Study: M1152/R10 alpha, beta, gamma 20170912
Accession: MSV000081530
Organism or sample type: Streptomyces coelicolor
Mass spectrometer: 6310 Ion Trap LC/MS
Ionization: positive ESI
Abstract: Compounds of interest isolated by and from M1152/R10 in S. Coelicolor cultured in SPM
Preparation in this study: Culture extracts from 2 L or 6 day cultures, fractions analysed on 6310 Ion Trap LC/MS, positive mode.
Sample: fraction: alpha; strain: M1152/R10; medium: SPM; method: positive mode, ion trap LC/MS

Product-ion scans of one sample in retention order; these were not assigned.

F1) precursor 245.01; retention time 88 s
<pre>
108.88|7;
112.75|25;
119.75|65;
128.62|9;
135.62|9;
154.88|7;
173.62|12;
174.50|9;
183.50|19;
186.38|34;
189.00|10;
199.62|9;
201.62|12;
215.88|11;
216.75|100;
219.00|2;
223.88|7;
225.38|12;
225.62|18;
226.62|18;
227.62|14;
231.75|2;
241.38|9;
242.62|12
</pre>

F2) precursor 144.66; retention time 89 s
<pre>
112.75|100;
127.25|46
</pre>

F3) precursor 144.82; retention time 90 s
<pre>
114.75|48;
118.75|100;
124.62|17;
128.88|66
</pre>

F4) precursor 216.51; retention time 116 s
<pre>
109.00|3;
112.62|22;
114.88|20;
126.62|11;
132.00|8;
137.12|13;
138.38|9;
152.62|3;
154.62|2;
157.88|13;
169.38|14;
172.50|20;
180.62|4;
186.62|100;
193.38|6;
196.75|48;
197.62|23;
198.75|18;
199.50|20;
203.62|10;
214.38|24
</pre>

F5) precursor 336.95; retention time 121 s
<pre>
178.62|39;
180.62|100;
180.75|65;
190.38|6;
200.50|5;
206.62|6;
208.38|7;
219.00|9;
220.50|8;
222.25|6;
226.75|7;
230.75|6;
248.25|9;
274.62|8;
276.50|9;
289.50|7;
294.62|7;
306.62|9;
310.62|15;
314.75|6;
316.88|14;
318.00|7;
318.88|35;
319.75|10;
331.38|6;
332.50|15;
335.00|44;
336.75|14
</pre>

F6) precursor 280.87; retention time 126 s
<pre>
103.62|13;
122.75|15;
127.75|24;
134.62|18;
144.00|10;
146.62|18;
148.62|10;
157.38|9;
158.50|12;
168.62|17;
172.62|13;
190.50|13;
214.88|11;
218.38|26;
221.62|22;
223.12|9;
225.12|8;
227.12|11;
246.75|11;
260.50|14;
261.88|17;
262.75|61;
263.75|74;
264.75|13;
266.75|19;
277.38|16;
277.50|19;
278.88|100
</pre>

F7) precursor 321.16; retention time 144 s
<pre>
170.38|11;
178.62|100;
179.62|12;
208.50|10;
218.50|8;
219.62|10;
222.38|10;
233.25|6;
234.50|11;
248.88|7;
252.50|9;
260.75|18;
261.88|8;
262.75|11;
272.62|9;
276.00|6;
278.00|19;
285.75|9;
300.62|9;
301.88|12;
302.88|25;
307.38|7;
308.50|11;
316.38|18;
317.75|16;
318.50|15;
319.12|9;
321.00|12
</pre>

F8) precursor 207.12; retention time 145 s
<pre>
107.75|11;
108.75|26;
109.75|38;
122.88|59;
130.75|18;
134.62|14;
135.25|20;
147.50|11;
149.38|26;
162.62|32;
175.00|34;
176.62|100;
178.50|13;
186.38|26;
187.88|24;
188.62|24;
190.25|11;
191.62|14;
192.38|37;
193.25|4;
203.12|12
</pre>

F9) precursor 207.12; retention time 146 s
<pre>
110.75|3;
116.75|9;
123.38|6;
140.62|9;
150.88|18;
163.88|27;
174.38|35;
176.62|100;
187.50|52;
190.50|5;
191.50|10;
192.50|31
</pre>

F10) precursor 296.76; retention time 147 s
<pre>
100.75|14;
113.75|16;
122.75|39;
140.62|27;
141.62|20;
150.38|16;
153.62|24;
157.50|19;
158.38|14;
163.50|18;
163.62|18;
164.88|10;
220.75|26;
228.62|14;
235.62|15;
236.88|26;
242.75|20;
249.00|11;
252.75|33;
258.62|41;
261.75|19;
275.38|18;
276.75|48;
277.88|48;
278.75|100;
279.88|59;
280.00|49;
294.62|57
</pre>

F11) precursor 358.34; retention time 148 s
<pre>
172.50|34;
194.50|13;
206.62|17;
207.62|100;
207.75|68;
208.75|17;
220.50|12;
224.50|14;
225.62|74;
226.62|17;
226.75|9;
230.50|10;
282.88|36;
288.50|24;
299.12|10;
300.88|12;
310.88|13;
317.00|11;
326.62|9;
327.88|17;
330.62|19;
338.38|12;
339.12|17;
339.75|8;
341.12|30;
344.62|14;
356.75|50;
358.62|16
</pre>

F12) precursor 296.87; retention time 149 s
<pre>
120.75|14;
122.75|22;
128.50|15;
138.50|12;
139.38|12;
140.62|44;
157.62|13;
160.88|15;
178.75|11;
184.75|12;
202.75|14;
206.75|14;
210.50|17;
225.38|18;
236.62|28;
248.75|11;
260.75|16;
264.88|11;
269.00|12;
276.00|12;
276.88|63;
277.88|62;
279.00|100;
279.75|56;
280.75|18;
291.88|13;
292.50|23;
295.00|35
</pre>

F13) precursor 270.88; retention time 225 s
<pre>
130.75|35;
136.62|43;
143.00|43;
143.12|23;
156.62|67;
164.50|34;
182.50|39;
194.50|100;
210.00|22;
211.38|33;
225.12|24;
227.50|31;
230.25|27;
236.75|21;
240.88|30;
241.38|33;
248.50|36;
250.25|19;
250.62|31;
251.75|19;
254.50|38;
255.50|41;
257.00|28;
257.62|42;
267.75|70;
268.50|63;
270.62|29;
271.12|17
</pre>

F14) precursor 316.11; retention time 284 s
<pre>
122.62|8;
122.75|6;
140.75|10;
166.75|3;
182.75|3;
185.50|3;
215.75|4;
230.75|3;
238.75|6;
257.75|3;
260.75|6;
277.75|8;
278.75|3;
279.75|3;
280.50|3;
282.88|2;
291.38|2;
294.50|3;
295.88|35;
296.75|10;
297.88|100;
298.00|84;
300.00|4;
313.38|3
</pre>

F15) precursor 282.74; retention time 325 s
<pre>
107.88|9;
120.75|12;
122.00|11;
122.75|14;
123.75|15;
129.62|13;
132.62|17;
139.12|5;
164.62|14;
169.62|14;
175.62|26;
176.50|37;
198.50|20;
205.75|18;
206.62|100;
236.88|11;
237.88|12;
259.50|12;
262.88|36;
263.88|29;
264.88|15;
266.50|13;
267.88|7;
268.62|13;
270.75|23;
278.75|8;
281.00|30;
282.50|27
</pre>

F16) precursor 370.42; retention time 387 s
<pre>
199.50|5;
227.62|4;
229.50|31;
230.62|6;
231.62|5;
255.75|6;
268.00|4;
299.88|3;
323.88|3;
327.75|2;
337.12|4;
340.75|3;
348.50|3;
349.12|3;
349.88|21;
350.00|16;
351.00|8;
351.88|100;
353.88|26;
354.88|3;
356.00|5;
356.62|5;
359.75|3;
360.75|5;
366.00|4;
367.12|3;
367.88|7;
368.75|7
</pre>

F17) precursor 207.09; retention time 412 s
<pre>
109.12|29;
115.50|11;
122.75|69;
126.50|17;
136.62|16;
148.75|17;
163.12|20;
175.25|34;
176.50|83;
186.62|100;
188.38|74;
189.75|16;
190.50|12;
191.38|39;
192.50|20;
193.62|15;
203.00|25;
204.50|34
</pre>

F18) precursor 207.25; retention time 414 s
<pre>
108.88|30;
122.62|18;
123.50|18;
137.75|15;
164.62|15;
176.62|100;
177.62|27;
180.50|25;
186.38|19;
188.62|22;
189.50|16;
190.50|44;
191.50|20;
192.12|19;
193.50|19;
194.25|4;
199.88|25;
203.25|9;
205.38|17;
207.50|39
</pre>

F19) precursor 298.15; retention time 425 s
<pre>
121.62|4;
122.88|54;
139.62|4;
140.75|70;
157.62|5;
261.62|3;
277.75|4;
278.88|5;
279.88|100
</pre>

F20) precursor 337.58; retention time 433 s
<pre>
179.75|2;
180.62|21;
207.50|3;
275.88|3;
297.88|2;
316.88|25;
318.00|7;
318.62|9;
320.00|100;
324.62|3;
325.88|77;
328.12|6;
334.88|3;
335.00|3;
335.88|3
</pre>

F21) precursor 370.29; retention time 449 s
<pre>
229.50|21;
229.62|19;
231.75|3;
255.62|5;
349.88|16;
350.88|5;
351.88|100;
352.00|85;
353.88|11;
354.75|3;
358.00|2;
360.38|2;
365.38|4;
367.88|5;
368.75|3;
370.00|6
</pre>

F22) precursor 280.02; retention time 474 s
<pre>
120.88|37;
122.75|53;
123.88|18;
157.50|31;
168.62|14;
169.38|17;
181.62|32;
195.50|18;
197.50|17;
200.62|17;
206.75|25;
209.88|17;
211.75|25;
218.62|12;
219.75|15;
222.62|13;
223.62|31;
231.75|12;
237.62|15;
259.75|17;
260.50|20;
261.75|100;
262.75|47;
263.25|15;
263.75|29;
271.75|12;
278.50|32;
279.75|12
</pre>

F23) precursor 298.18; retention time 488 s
<pre>
121.88|3;
122.75|49;
122.88|48;
139.50|3;
140.75|77;
157.62|9;
157.75|8;
261.62|3;
278.25|3;
278.75|4;
279.88|100;
281.88|4;
295.88|3
</pre>

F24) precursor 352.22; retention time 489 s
<pre>
183.50|6;
227.50|13;
229.50|13;
259.75|6;
269.62|6;
283.62|5;
289.75|5;
305.88|7;
311.75|5;
317.25|5;
323.88|7;
324.00|6;
325.88|5;
332.00|12;
333.00|13;
333.88|100;
334.00|98;
335.88|13;
336.62|6;
338.00|8;
341.88|7;
342.88|65;
343.00|51;
343.88|46;
345.00|14;
349.12|13;
350.12|9;
351.88|28
</pre>

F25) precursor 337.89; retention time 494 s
<pre>
162.75|2;
180.62|15;
317.38|7;
318.75|4;
320.00|100;
325.88|31;
327.38|4;
327.88|2
</pre>

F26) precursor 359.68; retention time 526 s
<pre>
180.62|5;
200.25|6;
201.50|100;
201.62|80;
206.38|5;
207.50|20;
207.75|18;
225.62|11;
259.50|7;
268.62|5;
268.75|4;
282.75|14;
282.88|10;
303.75|3;
307.88|6;
314.12|4;
316.75|7;
330.75|4;
332.62|3;
338.62|6;
341.00|10;
347.12|3;
348.62|4;
350.25|8;
351.88|14;
356.12|5;
358.00|11;
359.75|4
</pre>

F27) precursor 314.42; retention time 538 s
<pre>
120.88|4;
155.62|3;
156.50|4;
157.88|5;
185.62|3;
215.75|3;
237.88|3;
253.50|3;
253.62|2;
259.75|2;
267.62|3;
276.62|3;
277.88|25;
278.88|6;
279.62|4;
283.75|3;
285.00|3;
294.12|3;
294.75|8;
295.00|11;
295.88|100;
298.00|9;
298.12|5;
300.62|2;
303.75|3;
310.00|3;
312.88|9;
314.50|4
</pre>

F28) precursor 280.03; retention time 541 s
<pre>
118.62|28;
122.88|62;
141.62|28;
146.62|21;
157.75|41;
169.50|52;
195.50|36;
197.62|35;
209.75|39;
211.50|25;
212.00|20;
218.38|22;
221.38|21;
223.62|27;
223.88|20;
236.75|27;
258.25|27;
259.38|47;
259.62|39;
261.88|100;
263.75|40;
264.75|53;
266.50|26;
267.75|21;
274.62|24;
276.25|17;
276.75|21;
277.88|16
</pre>

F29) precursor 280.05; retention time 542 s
<pre>
120.75|42;
122.75|54;
127.50|31;
136.00|21;
153.62|24;
157.25|22;
184.38|28;
195.62|38;
206.75|25;
209.62|38;
211.88|36;
221.25|20;
223.75|24;
249.88|20;
250.75|26;
252.62|22;
257.88|46;
259.62|40;
260.38|27;
260.88|19;
261.75|100;
262.88|53;
263.75|32;
264.62|29;
268.12|35;
274.12|21;
275.12|17;
278.38|29
</pre>

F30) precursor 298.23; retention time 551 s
<pre>
121.75|3;
122.88|51;
123.88|8;
139.62|5;
139.75|6;
140.75|69;
156.50|2;
157.62|10;
214.62|3;
223.62|2;
261.75|3;
277.75|5;
278.75|9;
279.75|100;
279.88|93;
280.88|14;
281.75|3
</pre>
